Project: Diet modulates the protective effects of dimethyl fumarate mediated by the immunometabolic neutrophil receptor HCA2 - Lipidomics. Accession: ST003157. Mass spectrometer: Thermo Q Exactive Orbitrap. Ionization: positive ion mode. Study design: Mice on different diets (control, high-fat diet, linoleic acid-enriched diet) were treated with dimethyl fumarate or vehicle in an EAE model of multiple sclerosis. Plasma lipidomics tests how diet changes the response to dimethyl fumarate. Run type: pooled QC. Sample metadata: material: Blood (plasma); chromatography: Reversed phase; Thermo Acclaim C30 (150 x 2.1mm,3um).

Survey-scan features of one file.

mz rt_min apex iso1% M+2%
369.272 21.47 5.9e5 - -
287.273 21.51 5.7e6 26 -
1859.720 21.51 4.3e6 122 94
1246.147 21.51 3.7e6 98 48
257.226 21.51 3.2e6 30 -
259.242 21.51 3.1e6 21 -
313.288 21.51 2.8e6 - -
2617.327 21.51 2.1e6 224 -
720.656 21.51 2.1e6 - -
1242.115 21.51 2.0e6 - -
271.241 21.51 9.5e5 - -
301.288 21.51 9.1e5 - -
912.838 21.51 7.7e5 - -
661.668 21.51 5.7e5 - -
256.300 21.51 4.1e5 - -
1043.952 21.56 3.9e6 81 42
614.586 21.56 2.2e6 - -
2016.821 21.56 2.1e6 71 -
724.606 21.56 2.0e6 - -
2566.293 21.56 1.9e6 107 -
1866.678 21.56 1.3e6 - -
1008.894 21.56 8.4e5 - -
717.729 21.56 6.3e5 - -
836.806 21.61 5.4e6 54 -
1372.189 21.61 4.6e6 108 59
591.571 21.61 4.5e6 41 -
944.862 21.61 4.4e6 77 -
537.524 21.61 4.1e6 - -
866.816 21.61 3.6e6 59 -
563.539 21.61 2.6e6 - -
841.761 21.61 2.4e6 53 -
2022.778 21.61 1.6e6 - -
2020.769 21.61 1.6e6 - -
1394.252 21.61 1.2e6 - -
923.803 21.61 1.1e6 - -
810.790 21.65 4.6e6 - -
914.854 21.65 4.3e6 59 -
867.778 21.65 3.7e6 55 -
1277.188 21.65 3.7e6 - -
970.879 21.65 3.5e6 56 -
1957.745 21.65 3.3e6 - -
589.555 21.65 3.3e6 47 -
654.619 21.65 2.1e6 - -
1952.784 21.65 2.0e6 86 55
1973.760 21.65 1.3e6 - -
659.597 21.65 8.5e5 - -
1309.163 21.70 4.9e6 66 38
919.809 21.70 1.6e6 - -
1010.909 21.70 8.9e5 - -
2000.789 21.70 6.0e5 - -
1009.899 21.70 4.8e5 - -
963.835 21.75 5.3e6 64 -
885.788 21.75 3.0e6 - -
700.606 21.75 3.0e6 - -
1284.154 21.75 1.8e6 - -
989.850 21.75 1.7e6 58 -
1280.208 21.79 1.7e6 - -
858.827 21.79 1.2e6 - -
1359.257 21.79 1.2e6 - -
951.834 21.79 5.5e5 - -
720.665 21.79 4.9e5 - -
579.571 21.79 3.1e5 - -
591.571 21.84 5.3e6 43 -
946.879 21.84 3.7e6 61 -
972.895 21.84 3.7e6 49 -
674.670 21.84 3.5e6 - -
920.863 21.84 3.3e6 69 -
369.326 21.84 2.3e6 - -
894.848 21.84 2.3e6 63 -
1968.818 21.84 1.7e6 - -
832.812 21.84 1.1e6 - -
1025.988 21.84 1.0e6 - -
966.886 21.84 6.6e5 75 -
977.849 21.84 5.7e5 - -
664.457 21.84 5.5e5 - -
338.341 21.84 4.5e5 - -
884.841 21.84 4.2e5 - -
837.767 21.84 2.6e5 - -
565.555 21.88 5.5e6 48 -
619.602 21.88 3.9e6 49 -
287.273 21.88 2.9e6 - -
651.607 21.88 2.3e6 62 -
737.695 21.88 2.1e6 58 -
869.793 21.88 1.8e6 - -
257.226 21.88 1.6e6 - -
285.257 21.88 8.3e5 - -
968.900 21.88 7.9e5 74 -
549.542 21.88 4.1e5 - -
900.844 21.88 3.5e5 - -
593.586 21.93 5.5e6 48 11
993.937 21.93 3.3e6 - -
617.586 21.93 2.9e6 45 -
1299.251 21.93 2.9e6 - -
895.809 21.93 2.9e6 58 -
942.884 21.93 1.8e6 63 -
921.824 21.93 1.7e6 63 -
746.680 21.93 1.4e6 - -
844.780 21.93 8.4e5 - -
998.911 21.93 7.8e5 68 -
1157.043 21.93 4.9e5 - -
